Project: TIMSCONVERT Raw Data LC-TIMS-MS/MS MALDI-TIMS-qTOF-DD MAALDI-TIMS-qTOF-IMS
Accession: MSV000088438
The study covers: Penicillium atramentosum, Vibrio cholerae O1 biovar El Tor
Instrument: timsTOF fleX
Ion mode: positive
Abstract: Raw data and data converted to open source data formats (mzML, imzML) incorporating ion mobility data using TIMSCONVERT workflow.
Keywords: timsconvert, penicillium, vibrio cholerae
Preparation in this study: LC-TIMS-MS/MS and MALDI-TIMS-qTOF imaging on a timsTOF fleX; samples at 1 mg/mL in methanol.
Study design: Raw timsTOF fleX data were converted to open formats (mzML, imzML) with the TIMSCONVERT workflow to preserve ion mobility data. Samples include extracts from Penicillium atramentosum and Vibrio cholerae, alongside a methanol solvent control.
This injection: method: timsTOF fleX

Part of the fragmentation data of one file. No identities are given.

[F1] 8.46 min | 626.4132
102.068  39; 103.076  66; 116.083  28; 133.087  90; 133.089  100; 134.092  35; 177.117  42; 191.127  40; 361.994  27; 397.770  32; 419.280  31; 423.276  31; 477.825  27; 503.945  28.

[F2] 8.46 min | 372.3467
99.044  13; 101.098  17; 109.103  18; 175.150  12; 283.261  34; 283.264  47; 283.266  59; 283.269  20; 284.267  34; 336.323  16; 372.343  22; 372.346  20; 372.349  97; 372.352  100.

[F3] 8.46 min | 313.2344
95.065  17; 98.098  17; 105.069  16; 109.101  26; 121.104  12; 131.087  15; 157.102  19; 162.103  14; 273.187  17; 295.228  19; 295.242  13; 313.233  31; 313.236  100; 313.239  44.

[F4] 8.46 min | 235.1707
121.101  8; 137.059  16; 152.039  14; 158.100  17; 175.112  8; 179.106  18; 179.108  15; 179.110  51; 179.112  18; 180.107  15; 180.112  15; 235.169  19; 235.171  100; 235.173  53.

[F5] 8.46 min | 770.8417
102.068  37; 102.069  35; 103.076  71; 109.078  33; 124.084  46; 129.094  68; 133.087  83; 133.089  100; 133.091  46; 147.103  56; 161.119  47; 376.925  28; 426.879  31; 770.848  34.

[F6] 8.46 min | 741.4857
102.069  100; 128.083  51; 138.099  52; 191.129  56; 309.705  49; 330.710  52; 354.224  50; 401.944  48; 443.038  48; 481.823  67; 493.819  47; 553.360  49; 588.709  48; 605.401  52.

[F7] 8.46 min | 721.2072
101.060  37; 102.069  26; 103.076  31; 109.076  35; 124.082  56; 133.083  22; 133.087  100; 133.089  68; 133.091  38; 147.103  38; 301.693  23; 373.261  38; 384.247  23; 628.147  25.

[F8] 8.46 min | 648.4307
102.069  85; 133.087  100; 165.100  38; 177.113  42; 188.137  38; 197.129  39; 242.177  37; 276.165  53; 322.729  50; 367.923  42; 379.020  41; 384.256  61; 413.251  41; 428.929  43.

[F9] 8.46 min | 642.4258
103.076  62; 133.087  100; 133.089  61; 147.103  38; 278.180  35; 292.946  44; 304.965  35; 328.223  49; 372.926  42; 411.249  36; 427.278  41; 432.783  37; 444.532  38; 526.194  36.

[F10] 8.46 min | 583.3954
101.060  89; 101.061  66; 103.076  84; 109.076  55; 131.091  100; 133.087  71; 133.089  67; 175.118  48; 189.131  52; 318.821  59; 377.407  62; 444.506  72; 463.100  56; 545.312  49.

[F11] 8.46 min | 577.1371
102.068  98; 102.069  99; 131.084  61; 133.085  72; 146.105  63; 147.103  85; 149.026  64; 177.115  97; 235.188  62; 389.368  79; 550.835  81; 577.134  74; 577.137  79; 577.145  100.

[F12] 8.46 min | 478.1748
169.082  49; 185.070  31; 235.096  34; 378.092  65; 379.082  100; 379.088  34; 379.091  92; 380.098  69; 410.112  45; 418.145  30; 447.152  40; 447.155  36; 447.162  54; 448.161  30.

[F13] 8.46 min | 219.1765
95.088  31; 105.070  30; 105.072  32; 115.057  36; 118.075  29; 137.061  30; 141.066  61; 145.103  38; 152.059  41; 161.092  44; 161.100  81; 163.090  35; 219.175  48; 219.180  100.

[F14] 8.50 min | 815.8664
124.082  30; 129.092  35; 133.087  100; 133.089  36; 209.144  29; 315.180  34; 325.150  27; 358.730  25; 366.248  26; 387.248  35; 402.258  28; 557.871  24; 686.772  26; 763.168  25.

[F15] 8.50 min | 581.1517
102.068  100; 103.078  68; 127.078  63; 133.087  52; 133.089  76; 133.091  93; 205.141  70; 347.237  59; 356.993  53; 376.036  55; 381.201  65; 393.734  53; 537.850  54; 544.368  57.

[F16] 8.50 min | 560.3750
101.061  70; 103.076  64; 109.076  100; 124.084  91; 133.087  67; 133.089  98; 147.103  84; 199.129  61; 311.881  73; 316.180  70; 338.233  90; 373.005  62; 383.760  68; 473.297  71.

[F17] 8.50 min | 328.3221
283.269  4; 328.320  14; 328.323  100; 328.326  100.

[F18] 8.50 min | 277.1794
105.070  6; 105.072  7; 131.087  7; 159.119  6; 179.108  6; 219.142  5; 235.169  23; 235.171  100; 235.173  15; 236.173  5; 236.175  11; 277.177  31; 277.180  25; 277.182  73.

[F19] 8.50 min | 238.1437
106.067  20; 117.059  14; 118.068  12; 120.082  24; 122.061  72; 128.065  16; 130.067  40; 131.076  17; 132.083  20; 144.083  24; 145.090  14; 164.073  39; 182.085  44; 238.147  100.

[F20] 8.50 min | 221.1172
105.070  7; 105.072  8; 109.067  5; 117.071  8; 117.072  5; 131.049  6; 137.059  8; 137.061  8; 137.063  10; 179.108  14; 179.110  19; 179.112  10; 221.119  96; 221.121  100.

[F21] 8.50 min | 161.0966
102.047  23; 103.055  39; 105.072  18; 115.058  20; 117.072  22; 121.064  8; 128.065  11; 131.053  27; 133.100  11; 145.067  9; 146.070  9; 146.074  41; 147.077  9; 161.096  100.

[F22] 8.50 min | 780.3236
101.060  57; 109.076  38; 124.082  42; 133.087  100; 133.089  78; 168.107  53; 391.754  42; 403.273  48; 432.280  44; 494.669  55; 564.865  48; 580.392  41; 736.491  41; 766.476  46.

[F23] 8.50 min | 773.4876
101.063  37; 102.068  57; 103.076  43; 109.076  88; 117.096  39; 118.052  43; 131.091  40; 133.087  100; 133.102  41; 238.168  47; 353.734  56; 595.222  49; 680.690  45; 729.936  49.

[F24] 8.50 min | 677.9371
101.060  67; 102.068  62; 102.069  66; 103.076  74; 124.082  86; 124.084  80; 133.089  90; 219.142  57; 296.207  73; 323.209  100; 427.742  57; 469.300  79; 480.547  62; 504.342  57.

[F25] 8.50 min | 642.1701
99.084  27; 101.060  43; 101.061  68; 116.084  44; 129.094  47; 133.085  41; 133.087  67; 133.089  100; 133.091  42; 145.123  27; 205.148  28; 294.192  27; 337.904  27; 385.021  27.

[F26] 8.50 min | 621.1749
102.068  61; 102.071  64; 103.076  74; 103.078  75; 133.089  100; 133.091  79; 175.112  44; 177.115  60; 353.746  49; 379.017  52; 391.042  44; 400.776  46; 424.499  59; 474.332  48.

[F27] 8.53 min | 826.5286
101.061  28; 125.001  64; 125.003  52; 133.087  65; 133.089  100; 809.492  34; 809.496  66; 809.501  56; 809.505  67; 809.510  33; 809.519  80; 810.508  40; 810.513  61; 826.540  37.

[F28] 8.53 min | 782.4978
109.075  33; 123.093  32; 133.089  98; 133.091  89; 152.092  30; 169.032  29; 469.985  38; 485.465  36; 538.019  37; 765.479  38; 765.483  100; 765.487  40; 766.489  32; 779.031  38.

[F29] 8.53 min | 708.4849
102.069  41; 103.073  39; 133.087  28; 133.089  100; 341.715  29; 354.992  28; 409.277  29; 417.073  29; 439.897  27; 539.024  33; 708.480  28; 708.484  54; 708.488  63; 708.492  74.

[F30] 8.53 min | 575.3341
299.162  28; 299.165  100; 300.158  3; 300.169  18; 300.172  8; 303.326  3; 317.172  4.
